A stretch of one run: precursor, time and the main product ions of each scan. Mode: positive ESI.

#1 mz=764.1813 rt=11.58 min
# peak_mz	abundance
167.0549	59
239.0931	48
241.0930	38
299.0618	100
300.0611	69
301.0592	97
359.0281	46
360.0299	41
361.0276	58
764.1773	70

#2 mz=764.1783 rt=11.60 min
# peak_mz	abundance
167.0548	90
239.0955	66
241.0931	38
299.0611	100
300.0620	71
301.0603	99
359.0290	46
361.0247	67
417.0341	38
764.1758	78

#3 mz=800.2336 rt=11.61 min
# peak_mz	abundance
167.0567	26
225.0439	20
239.0947	32
299.0616	100
300.0621	32
301.0572	17
355.0699	21
359.0298	67
415.0388	29
429.0885	24

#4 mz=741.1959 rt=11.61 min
# peak_mz	abundance
167.0576	45
225.0401	36
239.0943	42
281.0484	23
285.0078	15
299.0628	100
300.0652	26
355.0738	19
359.0309	43
415.0380	19

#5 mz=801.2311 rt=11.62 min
# peak_mz	abundance
167.0539	48
225.0415	24
239.0956	34
299.0618	100
300.0616	26
301.0600	15
355.0710	21
359.0275	46
415.0378	25
416.0356	18

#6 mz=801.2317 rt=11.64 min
# peak_mz	abundance
167.0565	28
225.0414	26
239.0965	47
281.0496	23
299.0615	100
300.0620	23
301.0580	23
355.0673	18
359.0299	47
429.0871	18

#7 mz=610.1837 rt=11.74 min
# peak_mz	abundance
167.0546	35
168.0580	24
239.0933	75
285.0100	29
299.0614	61
301.0665	28
355.0685	100
356.0730	36
373.0768	25
418.9853	26

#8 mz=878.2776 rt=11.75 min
# peak_mz	abundance
181.0705	3
223.0636	2
237.0789	100
238.0798	24
239.0768	12
311.0988	5

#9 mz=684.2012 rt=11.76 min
# peak_mz	abundance
167.0572	45
225.0425	44
239.0963	51
355.0673	61
356.0745	25
359.0275	100
360.0272	54
361.0254	25
429.0865	38
430.0925	23

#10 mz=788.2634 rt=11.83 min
# peak_mz	abundance
181.0739	2
225.0451	3
237.0789	100
238.0785	16
239.0751	11
299.0645	3
300.0573	2
311.0971	5
720.5994	3

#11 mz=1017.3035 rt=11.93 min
# peak_mz	abundance
237.0784	57
238.0779	33
299.0602	56
355.0680	100
356.0672	55
357.0693	39
359.0308	50
360.0285	42
372.1020	34
373.0862	29

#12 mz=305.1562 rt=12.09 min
# peak_mz	abundance
126.1291	6
147.0820	5
147.1220	6
149.0972	6
203.1759	7
212.2393	13
219.1318	7
248.1084	6
276.2195	7
305.1570	100

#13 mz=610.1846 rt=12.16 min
# peak_mz	abundance
167.0563	30
239.0948	77
285.0106	42
299.0617	55
300.0644	24
303.0258	19
355.0708	100
356.0716	34
357.0651	21
418.9960	30

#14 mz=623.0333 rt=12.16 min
# peak_mz	abundance
331.9552	15
393.9711	24
413.9765	21
415.9732	15
455.9882	19
475.9980	22
477.9891	34
540.0068	100
558.0150	31
623.0344	91

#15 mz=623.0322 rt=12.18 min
# peak_mz	abundance
331.9570	13
393.9720	23
413.9780	13
455.9911	30
475.9942	18
477.9901	37
540.0063	99
541.0084	15
558.0197	31
623.0353	100

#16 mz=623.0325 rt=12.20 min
# peak_mz	abundance
331.9534	13
393.9708	27
413.9777	15
415.9727	17
455.9911	27
475.9949	23
477.9916	55
540.0078	98
558.0179	29
623.0325	100

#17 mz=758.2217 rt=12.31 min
# peak_mz	abundance
167.0553	46
225.0419	29
239.0948	48
299.0616	100
300.0612	35
301.0589	19
355.0695	24
359.0284	53
415.0363	21
429.0877	16

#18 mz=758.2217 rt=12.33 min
# peak_mz	abundance
167.0549	43
225.0429	27
239.0949	43
299.0623	100
300.0629	22
355.0705	28
359.0295	49
360.0286	15
415.0357	28
429.0891	14

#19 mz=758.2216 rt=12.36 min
# peak_mz	abundance
167.0548	42
225.0429	31
239.0954	45
299.0617	100
300.0630	23
355.0687	29
359.0283	48
360.0266	17
415.0370	27
429.0890	19

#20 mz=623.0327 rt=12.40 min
# peak_mz	abundance
331.9543	11
393.9699	20
413.9797	13
415.9711	12
455.9852	18
475.9933	19
477.9892	34
540.0070	100
558.0146	28
623.0330	90

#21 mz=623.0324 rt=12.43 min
# peak_mz	abundance
393.9697	24
413.9770	13
415.9704	15
455.9869	21
475.9933	18
477.9893	35
540.0054	95
541.0096	12
558.0148	34
623.0311	100

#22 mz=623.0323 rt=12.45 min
# peak_mz	abundance
393.9724	22
413.9781	14
415.9730	13
455.9877	19
475.9944	22
477.9879	35
540.0067	97
541.0089	14
558.0167	30
623.0335	100

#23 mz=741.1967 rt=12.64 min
# peak_mz	abundance
167.0556	35
225.0435	26
239.0950	23
281.0531	15
299.0607	100
301.0569	13
355.0674	15
359.0261	45
360.0281	21
415.0389	16

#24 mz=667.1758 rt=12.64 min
# peak_mz	abundance
167.0548	15
225.0429	11
239.0936	11
299.0623	6
359.0272	34
360.0276	11
361.0250	7
540.0087	6
622.0291	100
623.0291	14

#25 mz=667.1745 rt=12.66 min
# peak_mz	abundance
167.0546	10
225.0434	13
239.0925	12
299.0629	9
355.0697	9
359.0276	32
360.0294	12
540.0076	8
622.0288	100
623.0325	14

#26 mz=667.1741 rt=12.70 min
# peak_mz	abundance
167.0568	17
225.0434	11
239.0957	14
285.0119	8
359.0289	40
360.0311	14
429.0903	8
540.0098	12
622.0310	100
623.0320	14

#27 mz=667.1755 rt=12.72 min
# peak_mz	abundance
167.0544	13
225.0412	12
239.0940	13
299.0620	6
355.0696	11
359.0291	33
360.0268	19
540.0055	7
622.0272	100
623.0338	12

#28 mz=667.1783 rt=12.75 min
# peak_mz	abundance
167.0579	8
225.0415	15
239.0942	15
299.0614	6
355.0724	9
359.0301	26
360.0286	8
361.0287	9
622.0282	100
623.0270	18

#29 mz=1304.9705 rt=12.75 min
# peak_mz	abundance
622.0373	11
683.9528	16
701.9608	100
702.9641	11
703.9490	30
704.9582	11
711.9561	14
713.9618	10
1149.1953	8
1304.9724	23

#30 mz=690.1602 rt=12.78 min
# peak_mz	abundance
239.0915	44
301.0606	27
359.0308	29
359.0617	27
360.0293	30
361.0288	65
362.0246	37
540.0020	48
602.0273	71
690.1547	100

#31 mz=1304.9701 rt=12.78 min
# peak_mz	abundance
622.0392	15
683.9510	13
685.9277	7
701.9608	100
702.9591	19
703.9561	47
705.9747	8
711.9709	7
927.1367	6
1304.9700	23

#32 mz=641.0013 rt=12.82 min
# peak_mz	abundance
197.9841	17
210.9801	15
237.0789	53
242.1383	16
512.7471	16
537.0128	16
600.6164	17
602.0180	100
622.0309	27
641.0074	42

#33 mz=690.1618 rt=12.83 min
# peak_mz	abundance
167.0566	32
225.0435	31
239.0974	33
359.0258	36
360.0287	72
361.0237	60
431.0822	38
540.0074	75
602.0201	81
690.1647	100

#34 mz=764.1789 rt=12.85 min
# peak_mz	abundance
167.0554	100
239.0944	62
299.0612	73
301.0608	87
361.0209	62
602.0209	52
677.9619	78
695.9731	64
721.9500	52
764.1736	77

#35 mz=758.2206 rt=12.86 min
# peak_mz	abundance
167.0555	49
225.0434	32
239.0943	43
299.0615	100
300.0628	26
301.0589	17
355.0700	26
359.0289	56
360.0282	16
415.0379	20

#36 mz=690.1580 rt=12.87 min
# peak_mz	abundance
167.0544	34
239.0948	35
356.0726	33
359.0301	34
360.0294	55
361.0269	85
540.0034	60
582.0207	29
602.0241	62
690.1580	100

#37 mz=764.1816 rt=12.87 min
# peak_mz	abundance
167.0546	100
239.0936	53
240.0953	65
241.0925	51
299.0609	85
300.0639	64
301.0610	69
677.9635	49
695.9752	94
739.9641	53

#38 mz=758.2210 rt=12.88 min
# peak_mz	abundance
167.0553	40
225.0442	38
239.0940	44
299.0612	100
300.0618	30
355.0696	24
359.0293	66
360.0281	20
415.0387	32
429.0874	19

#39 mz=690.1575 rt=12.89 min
# peak_mz	abundance
167.0553	31
225.0425	32
239.0969	52
357.0655	27
360.0294	41
361.0243	38
362.0286	22
540.0062	46
602.0213	49
690.1587	100

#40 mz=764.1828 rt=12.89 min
# peak_mz	abundance
167.0554	60
239.0943	56
299.0636	100
300.0645	52
301.0630	48
357.0685	46
602.0210	47
677.9611	80
695.9734	63
764.1736	91

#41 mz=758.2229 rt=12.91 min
# peak_mz	abundance
167.0554	36
225.0411	22
239.0947	46
299.0614	100
300.0620	23
355.0705	25
359.0274	61
360.0284	19
415.0359	26
429.0897	17

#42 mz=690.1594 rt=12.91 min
# peak_mz	abundance
167.0537	45
239.0949	46
357.0689	40
359.0300	39
360.0280	44
361.0236	93
431.0902	34
540.0084	67
602.0186	89
690.1592	100

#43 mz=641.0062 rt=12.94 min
# peak_mz	abundance
216.9836	19
237.0807	31
328.8878	17
343.0112	18
400.2446	19
414.9718	21
499.3644	16
602.0209	100
603.0319	48
622.0273	20

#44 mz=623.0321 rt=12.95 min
# peak_mz	abundance
331.9536	14
393.9704	23
413.9767	15
415.9727	14
455.9883	24
475.9930	22
477.9886	41
540.0056	100
558.0178	33
623.0319	94

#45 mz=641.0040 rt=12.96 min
# peak_mz	abundance
224.9372	33
229.1073	19
237.0804	55
281.8821	18
422.0310	16
458.5075	17
517.1754	18
540.0112	24
582.0367	19
602.0256	100

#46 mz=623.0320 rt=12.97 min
# peak_mz	abundance
393.9713	24
413.9774	16
415.9733	14
455.9877	20
475.9942	24
477.9890	39
540.0063	100
541.0093	13
558.0177	35
623.0317	86

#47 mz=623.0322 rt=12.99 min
# peak_mz	abundance
393.9697	24
413.9767	16
415.9730	14
455.9888	22
475.9945	23
477.9893	42
540.0061	100
541.0096	13
558.0162	35
623.0320	96

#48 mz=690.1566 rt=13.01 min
# peak_mz	abundance
239.0961	30
241.0967	34
357.0629	48
359.0196	24
360.0299	30
361.0274	84
362.0260	46
540.0104	61
602.0251	98
690.1621	100

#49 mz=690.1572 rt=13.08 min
# peak_mz	abundance
167.0537	28
241.0943	30
301.0540	33
359.0272	28
360.0307	29
361.0290	33
362.0283	44
540.0058	47
602.0227	76
690.1647	100

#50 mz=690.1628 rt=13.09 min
# peak_mz	abundance
239.0925	51
357.0675	35
359.0308	47
360.0265	45
361.0302	100
362.0300	45
519.9983	37
540.0050	86
602.0248	81
690.1548	93

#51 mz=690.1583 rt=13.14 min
# peak_mz	abundance
167.0537	32
225.0453	48
239.0934	39
360.0255	28
361.0225	40
431.0914	34
540.0007	48
602.0187	64
622.0321	34
690.1553	100

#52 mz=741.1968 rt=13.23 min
# peak_mz	abundance
167.0553	66
225.0435	32
226.0445	21
239.0935	38
281.0504	19
299.0605	100
300.0624	47
301.0576	20
359.0281	50
415.0403	25

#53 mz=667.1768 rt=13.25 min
# peak_mz	abundance
167.0552	16
225.0424	36
239.0934	28
299.0647	20
355.0683	16
359.0293	71
360.0295	20
361.0276	13
622.0315	100
623.0399	16

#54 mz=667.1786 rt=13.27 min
# peak_mz	abundance
167.0555	35
225.0431	22
239.0946	22
285.0076	18
299.0627	19
355.0694	13
359.0269	70
360.0295	17
622.0279	100
623.0272	16

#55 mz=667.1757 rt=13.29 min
# peak_mz	abundance
167.0554	26
225.0436	18
239.0949	25
285.0081	10
355.0663	12
359.0303	44
360.0284	19
540.0082	14
622.0294	100
623.0327	13

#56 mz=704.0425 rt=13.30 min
# peak_mz	abundance
355.0688	9
478.0107	8
497.9974	7
522.7477	7
582.0154	7
601.9630	10
602.0258	14
644.0077	100
645.0173	29
685.9747	6

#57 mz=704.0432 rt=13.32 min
# peak_mz	abundance
147.0629	6
289.0188	5
299.0545	6
348.9322	6
365.9888	6
582.0200	6
602.0224	11
644.0137	100
645.0304	16
685.9678	6

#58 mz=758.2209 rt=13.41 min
# peak_mz	abundance
167.0554	48
225.0418	22
239.0950	52
299.0618	100
300.0640	29
355.0715	27
356.0699	15
359.0286	59
360.0307	17
415.0360	28

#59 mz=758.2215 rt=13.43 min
# peak_mz	abundance
167.0556	45
225.0423	39
239.0950	51
299.0623	100
300.0639	24
355.0698	32
359.0285	53
360.0292	21
415.0366	27
429.0879	17

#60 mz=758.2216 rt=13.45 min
# peak_mz	abundance
167.0545	39
225.0421	22
239.0956	39
281.0519	16
299.0610	100
300.0636	23
355.0710	26
359.0286	44
360.0284	17
415.0379	21

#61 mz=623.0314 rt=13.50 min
# peak_mz	abundance
331.9533	12
393.9712	23
413.9769	14
415.9734	13
455.9865	23
475.9940	25
477.9904	40
540.0064	100
558.0160	33
623.0316	92

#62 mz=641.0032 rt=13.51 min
# peak_mz	abundance
201.0090	22
237.0750	48
265.1476	21
303.0095	20
356.0635	21
446.8510	25
511.9173	21
581.9969	32
602.0245	100
603.0397	25

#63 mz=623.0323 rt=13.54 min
# peak_mz	abundance
393.9712	23
413.9774	14
415.9720	15
455.9873	19
475.9927	24
477.9895	38
540.0062	100
541.0097	13
558.0168	34
623.0318	90

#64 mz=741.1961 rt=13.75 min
# peak_mz	abundance
167.0551	41
225.0439	30
239.0964	42
281.0523	16
299.0616	100
300.0653	27
344.9782	16
355.0714	14
359.0294	36
415.0410	17

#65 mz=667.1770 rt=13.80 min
# peak_mz	abundance
167.0559	16
225.0429	21
239.0936	23
285.0103	8
299.0617	17
355.0690	8
359.0281	50
360.0275	21
622.0269	100
623.0294	9

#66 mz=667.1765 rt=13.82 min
# peak_mz	abundance
167.0546	29
225.0426	22
239.0940	13
285.0093	22
359.0297	68
360.0303	24
429.0850	10
558.0159	9
622.0291	100
623.0350	23

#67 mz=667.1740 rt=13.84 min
# peak_mz	abundance
167.0572	14
225.0432	20
239.0930	11
299.0614	18
356.0618	9
359.0294	32
360.0265	9
540.0018	10
622.0275	100
623.0356	14

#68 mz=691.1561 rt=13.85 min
# peak_mz	abundance
227.0493	10
240.1026	14
361.0277	14
420.9872	8
457.9874	9
540.0068	29
602.0168	16
622.0220	13
689.1569	100
691.1542	36

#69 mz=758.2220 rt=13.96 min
# peak_mz	abundance
167.0545	46
225.0444	18
239.0933	52
299.0605	100
300.0601	32
301.0610	18
355.0684	31
359.0276	52
360.0283	15
415.0350	32

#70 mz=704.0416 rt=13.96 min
# peak_mz	abundance
245.9857	7
301.0675	7
468.0721	8
575.8056	7
602.0336	21
623.2668	7
644.0076	100
645.0070	9
646.0267	6
677.9948	8

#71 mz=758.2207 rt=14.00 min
# peak_mz	abundance
167.0547	43
225.0416	26
239.0971	45
299.0611	100
300.0614	25
355.0687	16
359.0302	47
360.0265	15
415.0339	16
429.0891	19

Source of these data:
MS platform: maXis
This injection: method: C18 reversed phase LC, maXis Q-TOF, ESI positive; run type: blank
Study: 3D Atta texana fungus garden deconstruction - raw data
